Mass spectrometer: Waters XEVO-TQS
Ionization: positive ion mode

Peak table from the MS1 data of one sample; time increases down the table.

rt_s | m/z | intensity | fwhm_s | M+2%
671 | 253.261 | 4.0e5 | 28 | -
674 | 268.626 | 1.1e6 | 44 | -
674 | 279.189 | 9.5e5 | 44 | -
674 | 350.888 | 7.2e5 | 41 | -
674 | 438.971 | 7.0e5 | 44 | -
674 | 422.904 | 5.5e5 | 19 | -
674 | 467.009 | 4.5e5 | 25 | -
677 | 118.497 | 1.1e6 | 82 | -
677 | 492.742 | 7.5e5 | 28 | -
677 | 431.866 | 7.0e5 | 22 | -
677 | 178.934 | 6.3e5 | 32 | -
677 | 396.466 | 3.9e5 | 25 | -
677 | 490.885 | 3.9e5 | 22 | -
680 | 167.090 | 1.6e6 | 79 | -
680 | 166.706 | 1.4e6 | 35 | -
683 | 268.754 | 1.1e6 | 44 | -
683 | 422.712 | 6.5e5 | 44 | -
683 | 179.190 | 5.4e5 | 57 | -
683 | 430.009 | 5.3e5 | 22 | -
687 | 421.688 | 1.9e6 | 16 | -
687 | 395.826 | 9.5e5 | 63 | -
687 | 433.210 | 9.0e5 | 44 | -
687 | 180.983 | 5.6e5 | 25 | -
690 | 268.882 | 1.6e6 | 25 | -
690 | 149.164 | 1.5e6 | 51 | -
690 | 60.107 | 6.1e5 | 66 | -
690 | 531.084 | 3.0e5 | 25 | -
693 | 230.855 | 2.0e6 | 38 | -
693 | 120.162 | 1.3e6 | 32 | -
693 | 423.160 | 9.9e5 | 19 | -
693 | 139.817 | 9.8e5 | 41 | -
693 | 492.806 | 6.9e5 | 16 | -
693 | 448.509 | 4.2e5 | 32 | -
696 | 149.292 | 1.6e6 | 13 | -
696 | 148.716 | 1.3e6 | 32 | -
696 | 60.299 | 7.7e5 | 28 | -
696 | 148.524 | 7.4e5 | 44 | -
696 | 423.096 | 3.9e5 | 22 | -
699 | 230.727 | 1.8e6 | 47 | -
699 | 433.082 | 1.1e6 | 54 | -
699 | 279.317 | 7.8e5 | 44 | -
699 | 430.137 | 7.4e5 | 25 | -
699 | 59.722 | 5.8e5 | 38 | -
699 | 191.995 | 5.7e5 | 22 | -
699 | 351.208 | 5.5e5 | 70 | -
699 | 395.762 | 5.3e5 | 35 | -
702 | 230.599 | 1.4e6 | 85 | -
702 | 350.952 | 1.3e6 | 25 | -
702 | 119.714 | 1.0e6 | 28 | -
702 | 150.060 | 8.3e5 | 44 | -
702 | 493.318 | 7.1e5 | 44 | -
702 | 448.829 | 5.9e5 | 32 | -
705 | 148.972 | 1.6e6 | 28 | -
705 | 359.274 | 1.6e6 | 19 | -
705 | 180.727 | 6.0e5 | 76 | -
705 | 157.935 | 5.1e5 | 41 | -
705 | 318.944 | 3.9e5 | 22 | -
709 | 268.562 | 1.5e6 | 19 | -
709 | 432.954 | 1.2e6 | 38 | -
709 | 514.762 | 1.1e6 | 13 | -
709 | 432.762 | 7.3e5 | 79 | -
709 | 359.082 | 6.8e5 | 89 | -
709 | 288.023 | 5.7e5 | 35 | -
709 | 284.630 | 5.5e5 | 25 | -
709 | 118.945 | 5.3e5 | 16 | -
712 | 166.706 | 1.5e6 | 35 | -
712 | 394.674 | 9.9e5 | 54 | -
712 | 161.969 | 5.8e5 | 38 | -
712 | 396.274 | 4.8e5 | 25 | -
712 | 192.059 | 4.7e5 | 38 | -
715 | 279.061 | 1.8e6 | 19 | -
715 | 394.994 | 1.7e6 | 70 | -
715 | 231.431 | 1.1e6 | 38 | -
715 | 284.694 | 9.4e5 | 35 | -
715 | 465.921 | 8.5e5 | 44 | -
715 | 417.207 | 6.0e5 | 25 | -
715 | 493.126 | 5.5e5 | 28 | -
715 | 263.056 | 4.7e5 | 25 | -
715 | 149.356 | 4.1e5 | 19 | -
718 | 269.074 | 2.0e6 | 25 | -
718 | 149.228 | 1.6e6 | 25 | -
718 | 190.842 | 9.9e5 | 19 | -
718 | 60.171 | 8.8e5 | 32 | -
718 | 395.570 | 7.5e5 | 47 | -
718 | 149.420 | 5.7e5 | 35 | -
718 | 178.998 | 5.1e5 | 22 | -
718 | 422.648 | 4.4e5 | 32 | -
721 | 422.072 | 1.8e6 | 60 | -
721 | 492.934 | 1.3e6 | 38 | -
721 | 119.073 | 8.1e5 | 32 | -
721 | 492.870 | 7.8e5 | 32 | -
721 | 181.175 | 7.6e5 | 60 | -
721 | 492.678 | 5.3e5 | 47 | -
724 | 465.793 | 1.9e6 | 19 | -
724 | 60.299 | 1.4e6 | 9 | -
724 | 148.588 | 7.7e5 | 16 | -
724 | 279.445 | 6.7e5 | 22 | -
724 | 59.979 | 6.6e5 | 76 | -
724 | 423.032 | 6.3e5 | 32 | -
724 | 429.945 | 5.0e5 | 25 | -
728 | 422.520 | 1.3e6 | 28 | -
728 | 358.761 | 7.2e5 | 54 | -
728 | 407.989 | 6.5e5 | 19 | -
731 | 231.239 | 2.0e6 | 32 | -
731 | 167.346 | 1.1e6 | 32 | -
731 | 150.125 | 8.1e5 | 25 | -
731 | 515.274 | 7.8e5 | 47 | -
731 | 493.254 | 7.2e5 | 66 | -
731 | 430.073 | 6.2e5 | 25 | -
731 | 199.997 | 3.4e5 | 41 | -
734 | 231.303 | 1.8e6 | 47 | -
734 | 139.881 | 1.3e6 | 13 | -
734 | 190.778 | 8.3e5 | 32 | -
734 | 448.829 | 7.4e5 | 44 | -
734 | 157.999 | 6.4e5 | 38 | -
734 | 430.393 | 5.6e5 | 16 | -
734 | 250.829 | 3.4e5 | 25 | -
737 | 514.890 | 9.9e5 | 60 | -
737 | 119.201 | 7.6e5 | 47 | -
737 | 493.190 | 7.5e5 | 38 | -
737 | 466.049 | 6.3e5 | 28 | -
737 | 232.199 | 6.0e5 | 54 | -
740 | 119.906 | 1.7e6 | 41 | -
740 | 285.207 | 1.2e6 | 22 | -
740 | 181.047 | 7.1e5 | 38 | -
740 | 492.742 | 7.0e5 | 38 | -
740 | 278.805 | 6.9e5 | 51 | -
740 | 424.248 | 5.9e5 | 28 | -
740 | 118.817 | 5.7e5 | 41 | -
740 | 396.146 | 5.2e5 | 38 | -
743 | 421.752 | 1.7e6 | 25 | -
743 | 433.018 | 1.5e6 | 19 | -
743 | 191.867 | 9.3e5 | 22 | -
743 | 448.893 | 8.4e5 | 92 | -
743 | 285.143 | 8.1e5 | 41 | -
743 | 358.697 | 8.0e5 | 57 | -
747 | 148.716 | 1.3e6 | 38 | -
747 | 263.184 | 9.8e5 | 22 | -
747 | 432.634 | 9.6e5 | 47 | -
747 | 150.060 | 6.5e5 | 25 | -
747 | 191.931 | 4.9e5 | 47 | -
747 | 423.352 | 4.2e5 | 22 | -
750 | 492.614 | 7.9e5 | 25 | -
750 | 395.506 | 6.9e5 | 19 | -
750 | 493.062 | 5.9e5 | 51 | -
750 | 466.433 | 4.4e5 | 19 | -
753 | 230.791 | 1.9e6 | 22 | -
753 | 394.674 | 9.7e5 | 57 | -
753 | 465.857 | 7.6e5 | 32 | -
753 | 394.610 | 5.6e5 | 60 | -
756 | 191.354 | 1.3e6 | 22 | -
756 | 515.210 | 9.2e5 | 44 | -
756 | 140.265 | 9.1e5 | 51 | -
756 | 278.741 | 7.3e5 | 38 | -
756 | 190.650 | 7.0e5 | 16 | -
756 | 60.299 | 5.8e5 | 47 | -
756 | 139.177 | 3.1e5 | 19 | -
759 | 140.201 | 1.5e6 | 22 | -
759 | 269.330 | 8.7e5 | 41 | -
759 | 449.149 | 7.5e5 | 13 | -
759 | 396.018 | 6.2e5 | 38 | -
759 | 596.823 | 5.9e5 | 54 | -
759 | 252.813 | 5.5e5 | 19 | -
759 | 358.761 | 4.9e5 | 13 | -
759 | 59.018 | 4.6e5 | 19 | -
762 | 231.111 | 1.7e6 | 28 | -
762 | 166.770 | 1.3e6 | 89 | -
762 | 190.714 | 8.5e5 | 41 | -
762 | 118.945 | 7.5e5 | 51 | -
762 | 60.235 | 7.2e5 | 35 | -
762 | 268.498 | 6.5e5 | 16 | -
762 | 279.381 | 6.4e5 | 89 | -
762 | 422.584 | 5.2e5 | 51 | -
766 | 269.138 | 1.8e6 | 16 | -
766 | 191.290 | 8.4e5 | 47 | -
766 | 351.144 | 7.7e5 | 47 | -
766 | 120.354 | 6.1e5 | 47 | -
769 | 180.791 | 7.3e5 | 57 | -
769 | 492.806 | 5.4e5 | 38 | -
769 | 169.139 | 4.5e5 | 35 | -
772 | 422.840 | 1.4e6 | 38 | -
772 | 351.272 | 1.2e6 | 16 | -
772 | 515.146 | 1.2e6 | 51 | -
772 | 60.107 | 6.7e5 | 35 | -
772 | 119.137 | 6.6e5 | 41 | -
772 | 396.530 | 6.1e5 | 22 | -
772 | 59.914 | 6.1e5 | 79 | -
772 | 300.955 | 4.0e5 | 22 | -
775 | 166.642 | 2.1e6 | 19 | -
775 | 148.844 | 2.0e6 | 32 | -
775 | 394.930 | 2.0e6 | 16 | -
775 | 118.497 | 8.8e5 | 101 | -
775 | 358.697 | 6.7e5 | 19 | -
775 | 396.466 | 4.1e5 | 22 | -
778 | 514.762 | 1.8e6 | 19 | -
778 | 268.562 | 8.0e5 | 98 | -
778 | 493.126 | 6.7e5 | 63 | -
778 | 192.827 | 5.2e5 | 22 | -
781 | 231.367 | 1.6e6 | 35 | -
781 | 139.561 | 1.1e6 | 22 | -
